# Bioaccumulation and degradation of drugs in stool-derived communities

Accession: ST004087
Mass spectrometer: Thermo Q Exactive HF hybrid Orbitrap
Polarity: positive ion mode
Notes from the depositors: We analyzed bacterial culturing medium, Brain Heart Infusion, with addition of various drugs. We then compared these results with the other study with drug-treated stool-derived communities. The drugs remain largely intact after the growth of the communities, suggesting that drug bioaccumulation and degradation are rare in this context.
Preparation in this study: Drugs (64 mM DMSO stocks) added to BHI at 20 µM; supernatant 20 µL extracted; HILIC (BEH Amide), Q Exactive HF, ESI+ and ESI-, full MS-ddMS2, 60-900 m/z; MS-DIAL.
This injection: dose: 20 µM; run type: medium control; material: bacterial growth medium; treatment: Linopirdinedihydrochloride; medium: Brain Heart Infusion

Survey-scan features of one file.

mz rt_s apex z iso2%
77.9992 25 9.1e5 - -
241.0972 25 8.2e5 - -
196.0479 25 7.0e5 - -
215.1178 25 6.7e5 - -
116.1071 25 6.6e5 - -
148.0757 25 6.3e5 - -
208.0969 25 6.1e5 - -
123.0806 25 5.8e5 - -
221.1285 25 5.8e5 - -
139.9987 25 5.5e5 - -
308.1971 25 5.2e5 - -
224.1283 25 5.2e5 - -
194.0812 25 5.1e5 - -
261.1236 25 4.8e5 - -
110.5190 25 4.5e5 - -
182.9413 25 4.4e5 - -
179.0816 25 4.2e5 - -
170.9851 25 3.7e5 - -
243.1131 25 3.3e5 - -
200.9958 26 4.1e6 - -
181.1335 26 3.5e6 - -
98.2933 26 2.9e6 - -
326.9199 26 2.7e6 - -
420.2075 26 2.7e6 - -
300.1259 26 2.7e6 1 -
231.1127 26 2.5e6 1 -
213.1597 26 2.5e6 - -
393.1226 26 2.4e6 - -
271.1243 26 2.2e6 - -
116.1436 26 2.1e6 - -
98.2954 26 2.1e6 - -
354.1115 26 2.0e6 - -
299.1193 26 1.9e6 - -
359.8192 26 1.8e6 - -
90.0553 26 1.7e6 - -
120.0445 26 1.5e6 - -
193.1335 26 1.5e6 - -
95.0607 26 1.5e6 - -
207.1128 26 1.5e6 - -
433.8181 26 1.4e6 - -
179.1179 26 1.4e6 - -
274.2741 26 1.4e6 - -
261.1600 26 1.4e6 - -
196.1333 26 1.3e6 - -
130.1590 26 1.3e6 - -
492.1005 26 1.2e6 - -
405.8246 26 1.2e6 - -
217.1059 26 1.2e6 - -
453.3079 26 1.2e6 - -
356.2548 26 1.2e6 - -
168.1019 26 1.1e6 - -
107.5176 26 1.1e6 - -
253.1548 26 1.1e6 - -
194.1176 26 1.1e6 - -
350.0997 26 1.1e6 - -
182.1177 26 1.1e6 - -
135.1017 26 1.1e6 - -
317.2071 26 1.0e6 - -
83.0608 26 1.0e6 - -
342.1809 26 1.0e6 - -
122.0716 26 9.8e5 - -
195.1492 26 9.6e5 - -
130.0864 26 9.3e5 - -
393.3204 26 9.2e5 - -
332.9112 26 8.6e5 - -
303.9041 26 8.5e5 - -
160.0969 26 8.1e5 - -
286.8917 26 7.8e5 - -
65.0061 26 7.7e5 - -
123.0640 26 7.5e5 - -
505.7485 26 7.4e5 - -
247.1442 26 7.2e5 - -
191.1178 26 7.1e5 - -
223.1441 26 6.9e5 - -
173.0922 26 6.7e5 - -
279.1593 26 6.6e5 - -
190.0862 26 6.4e5 - -
237.1596 26 6.4e5 - -
148.0604 26 5.8e5 - -
250.1550 26 5.5e5 - -
186.0913 26 5.4e5 - -
93.0576 26 4.7e5 - -
175.0866 26 4.7e5 - -
205.0172 26 4.2e5 - -
210.1125 26 2.6e6 - -
178.0862 26 1.7e6 - -
391.1681 26 1.3e6 - -
285.8934 26 1.1e6 - -
196.0969 26 1.1e6 - -
219.1128 26 1.1e6 - -
152.1070 26 1.1e6 - -
390.0074 26 1.1e6 - -
394.3626 26 9.5e5 - -
136.0757 26 9.4e5 - -
301.2125 26 9.4e5 - -
407.8245 26 8.1e5 - -
246.8627 26 7.7e5 - -
427.1061 26 7.6e5 - -
272.1276 26 7.5e5 - -
122.0602 26 7.5e5 - -
169.1336 26 7.2e5 - -
307.8997 26 6.9e5 - -
212.1414 26 6.9e5 - -
177.1022 26 6.8e5 - -
361.0848 26 6.7e5 - -
93.0586 26 6.6e5 - -
336.0841 26 5.4e5 - -
61.2824 26 5.0e5 - -
142.1227 26 4.9e5 - -
124.0394 26 4.7e5 - -
137.9878 26 3.6e5 - -
183.1128 26 3.1e6 - -
386.0801 26 3.0e6 1 -
354.2384 26 1.0e6 - -
186.1125 26 7.9e5 - -
61.2816 26 7.1e5 - -
532.0097 26 6.7e5 - -
146.0436 26 5.3e5 - -
176.0818 26 4.3e5 - -
151.0866 27 1.8e6 - -
370.0520 27 1.8e6 - -
158.0812 27 1.5e6 - -
107.0528 27 7.5e5 - -
146.0811 27 7.1e5 - -
286.1549 27 7.0e5 - -
311.1962 27 6.3e5 - -
160.0758 27 6.1e5 - -
169.0607 27 5.8e5 - -
126.0551 27 5.2e5 - -
384.0640 27 5.1e5 - -
163.0867 27 4.4e5 - -
174.0761 27 3.4e5 - -
122.0966 27 3.7e6 - -
188.0931 27 2.8e6 1 -
220.1445 27 2.7e6 1 -
133.0761 27 1.8e6 - -
124.0758 27 1.7e6 - -
108.0810 27 1.2e6 - -
192.1131 27 1.0e6 - -
268.0507 27 7.0e5 - -
367.1066 27 4.1e5 - -
188.0741 28 1.4e6 - -
379.1068 28 8.9e5 - -
427.0623 28 5.9e5 - -
64.0163 28 4.0e5 - -
195.1227 28 3.6e5 - -
281.0220 28 3.2e6 1 12
239.9954 28 2.6e6 - -
128.0708 28 2.4e6 - -
385.9257 28 1.7e6 1 16
140.1070 28 8.4e5 - -
201.9910 28 7.8e5 - -
300.1709 28 7.7e5 - -
88.0761 28 6.9e5 - -
163.0696 28 4.2e5 - -
240.1230 28 4.0e5 - -
212.1007 28 3.8e5 - -
120.0657 28 3.6e5 - -
255.0765 28 2.2e6 - -
233.1034 28 1.4e6 - -
61.0402 28 1.2e6 - -
199.1886 28 9.7e5 - -
201.1235 28 8.7e5 - -
360.0232 28 4.8e5 - -
105.9542 28 3.7e5 - -
147.0918 28 3.5e5 - -
182.9949 28 3.4e5 - -
138.0550 29 1.7e6 - -
209.1286 29 1.1e6 - -
317.2072 29 8.0e5 - -
104.0709 29 5.2e5 - -
239.0114 29 4.9e5 - -
218.1540 29 4.1e5 - -
315.1915 29 1.0e6 - -
354.2388 29 1.0e6 - -
327.1915 29 8.8e5 - -
228.1232 29 7.6e5 - -
230.1751 29 7.3e5 - -
384.3473 29 5.7e5 - -
74.0605 29 4.3e5 - -
207.1242 29 3.5e5 - -
680.4802 29 3.4e5 - -
301.1758 30 1.6e6 - -
297.0533 30 6.6e5 - -
442.9836 30 5.3e5 - -
173.9849 30 5.2e5 - -
338.3419 30 3.9e5 - -
301.9048 30 3.5e5 - -
537.5357 30 3.4e5 - -
246.1126 30 3.2e5 - -
155.9743 30 1.4e6 - -
199.0012 30 1.1e6 - -
264.1596 30 7.9e5 - -
216.1595 30 7.2e5 - -
407.9468 30 5.8e5 - -
158.1540 30 4.9e5 - -
342.9313 30 4.7e5 - -
262.1076 30 3.3e5 - -
99.5126 30 3.2e5 - -
303.0426 30 9.8e5 - -
340.2233 30 9.6e5 - -
170.0812 30 7.3e5 - -
147.9837 30 3.8e5 - -
214.1439 30 3.6e5 - -
164.0706 31 2.9e6 1 -
110.5221 31 7.8e5 - -
70.0657 31 4.2e5 - -
156.1384 31 3.8e5 - -
92.0373 31 3.6e5 - -
251.1391 31 3.3e5 - -
100.0759 31 3.3e6 - -
121.0762 31 1.8e6 - -
215.0850 31 1.3e6 - -
112.0182 31 7.3e5 - -
326.2075 31 6.3e5 - -
269.1496 31 3.9e5 - -
266.1500 31 3.3e5 - -
162.0662 32 4.2e6 - -
257.1860 32 3.7e6 1 -
155.0815 32 1.9e6 - -
271.2017 32 1.7e6 1 -
111.0205 32 1.4e6 - -
166.0975 32 1.2e6 - -
98.0604 32 1.1e6 - -
120.0810 32 1.1e6 - -
287.1602 32 6.8e5 - -
226.1075 32 6.2e5 - -
237.1234 32 4.6e5 - -
444.2161 32 3.8e5 - -
222.1126 32 3.3e5 - -
356.2545 32 3.3e6 1 -
188.1282 32 2.2e6 1 -
236.1282 32 2.2e6 1 -
185.1285 32 1.8e6 - -
285.1441 32 1.8e6 - -
326.0798 32 1.7e6 - -
116.0708 32 1.5e6 - -
89.5071 32 1.2e6 - -
398.2287 32 1.1e6 - -
239.1390 32 1.1e6 - -
300.1344 32 8.7e5 - -
299.1601 32 8.0e5 - -
212.1282 32 6.2e5 - -
265.1548 32 5.8e5 - -
273.1446 32 5.2e5 - -
289.1759 32 5.1e5 - -
303.0100 32 4.0e5 - -
200.1282 32 3.3e5 - -
203.0852 32 3.3e5 - -
169.0972 32 3.1e6 - -
144.1020 32 2.2e6 - -
227.0115 32 1.6e6 - -
452.1828 32 1.3e6 - -
275.1390 32 1.1e6 - -
342.2389 32 1.1e6 - -
312.0641 32 9.6e5 - -
171.1129 32 9.2e5 - -
310.0487 32 9.1e5 - -
143.0897 32 8.3e5 - -
158.1176 32 7.7e5 - -
390.2388 32 7.5e5 - -
324.1918 32 7.2e5 - -
116.0821 32 6.9e5 - -
343.2231 32 6.8e5 - -
291.1703 32 6.7e5 - -
133.1053 32 6.1e5 - -
267.1340 32 6.0e5 - -
211.1079 32 5.9e5 - -
279.1703 32 5.6e5 - -
410.2288 32 5.2e5 - -
360.1807 32 4.2e5 - -
305.1861 32 4.1e5 - -
303.1707 32 3.2e5 - -
384.2131 33 4.0e6 1 -
152.0343 33 2.0e6 - -
169.0609 33 1.7e6 1 -
230.1390 33 1.5e6 - -
172.0969 33 1.1e6 - -
223.1079 33 6.2e5 - -
200.0919 33 5.8e5 - -
136.0619 33 4.1e5 - -
329.2072 33 4.0e5 - -
117.0060 33 3.8e6 - -
167.0815 33 1.9e6 - -
301.2124 33 1.8e6 - -
112.0759 33 1.7e6 - -
241.0271 33 1.1e6 - -
198.1125 33 8.5e5 - -
152.1071 33 7.1e5 - -
398.2651 33 6.5e5 - -
198.1240 33 6.1e5 - -
190.1186 33 4.4e5 - -
321.1809 33 4.1e5 - -
255.1706 33 3.4e5 - -
217.9773 33 3.7e6 - -
196.9566 33 3.5e6 - -
175.9827 33 2.8e6 - -
319.1864 33 2.4e6 - -
212.0918 33 1.5e6 - -
199.1442 33 1.5e6 - -
206.1289 33 1.1e6 - -
126.0914 33 9.3e5 - -
209.9441 33 5.8e5 - -
147.0074 34 2.9e6 - -
365.9030 34 2.5e6 - -
158.0634 34 2.5e6 - -
324.8763 34 2.0e6 - -
97.0400 34 2.2e6 - -
223.9685 34 1.6e6 - -
221.9732 35 3.8e6 - -
255.9631 35 2.3e6 - -
194.1540 35 1.9e6 - -
96.0481 35 1.5e6 - -
274.1836 35 1.2e6 - -
135.0554 35 1.1e6 - -
402.8902 35 3.6e6 - -
145.4896 35 1.4e6 - -
64.2394 35 9.7e5 - -
143.9902 36 2.3e6 - -
165.5012 36 2.3e6 - -
302.5216 36 1.8e6 - -
260.9558 36 1.6e6 - -
83.0216 36 1.6e6 - -
81.0041 36 2.6e6 - -
65.9941 36 2.4e6 - -
283.1053 36 1.2e6 - -
246.9313 36 2.3e6 - -
145.9857 37 4.4e6 - -
373.0072 37 2.5e6 - -
83.0166 37 1.7e6 - -
62.0190 37 4.1e6 - -
453.3072 37 1.6e6 - -
274.1837 37 1.4e6 - -
62.9905 38 3.2e6 - -
63.0070 38 3.1e6 - -
146.0601 38 2.7e6 - -
161.0268 38 2.3e6 - -
158.0422 38 1.5e6 - -
124.0758 38 3.9e6 - -
223.9684 38 1.1e6 - -
184.1162 38 8.1e5 - -
154.0863 39 4.5e6 - -
115.0504 39 2.6e6 - -
273.1809 39 2.2e6 - -
162.0775 39 3.1e6 - -
305.1706 40 3.9e6 - -
111.0636 40 3.6e6 - -
160.0968 40 2.6e6 - -
186.0760 40 2.1e6 - -
96.0481 40 1.0e6 - -
170.0813 40 6.2e5 - -
204.1231 40 2.7e6 - -
259.1653 40 1.7e6 - -
225.1233 40 1.6e6 - -
301.1183 40 1.3e6 - -
104.0709 40 1.2e6 - -
174.1125 40 1.1e6 - -
439.2912 40 9.8e5 - -
138.0914 41 3.8e6 - -
339.1374 41 3.4e6 - -
134.9564 41 1.6e6 - -
221.9679 41 1.4e6 - -
378.0385 41 1.2e6 - -
361.0479 41 1.1e6 - -
186.1125 41 1.0e6 - -
365.1709 41 8.8e5 - -
147.0916 41 5.2e5 - -
149.0710 41 2.9e6 - -
275.1600 41 1.4e6 - -
128.5139 42 2.2e6 - -
108.0446 42 1.7e6 - -
147.0074 42 1.4e6 - -
135.0553 42 7.7e5 - -
204.0866 42 1.4e6 - -
421.2445 42 1.2e6 - -
292.0299 42 8.2e5 - -
228.1425 42 6.4e5 - -
202.1074 42 6.0e5 - -
151.0866 42 4.4e5 - -
117.0059 43 2.8e6 - -
207.1856 43 2.7e6 1 -
220.9763 43 1.6e6 - -
241.0818 43 1.4e6 - -
370.2335 43 1.4e6 - -
108.0007 43 6.8e5 - -
209.9438 43 6.7e5 - -
328.2231 43 6.1e5 - -
282.1448 43 5.6e5 - -
358.2336 43 5.4e5 - -
188.0918 43 1.3e6 - -
177.1023 43 6.3e5 - -
537.5349 43 5.6e5 - -
201.0692 43 4.3e5 - -
173.1285 43 4.5e6 1 -
128.0707 43 3.0e6 - -
168.0631 43 2.4e6 - -
229.1546 43 2.3e6 - -
208.0969 43 1.6e6 - -
241.1698 43 1.5e6 1 -
236.0951 43 1.5e6 - -
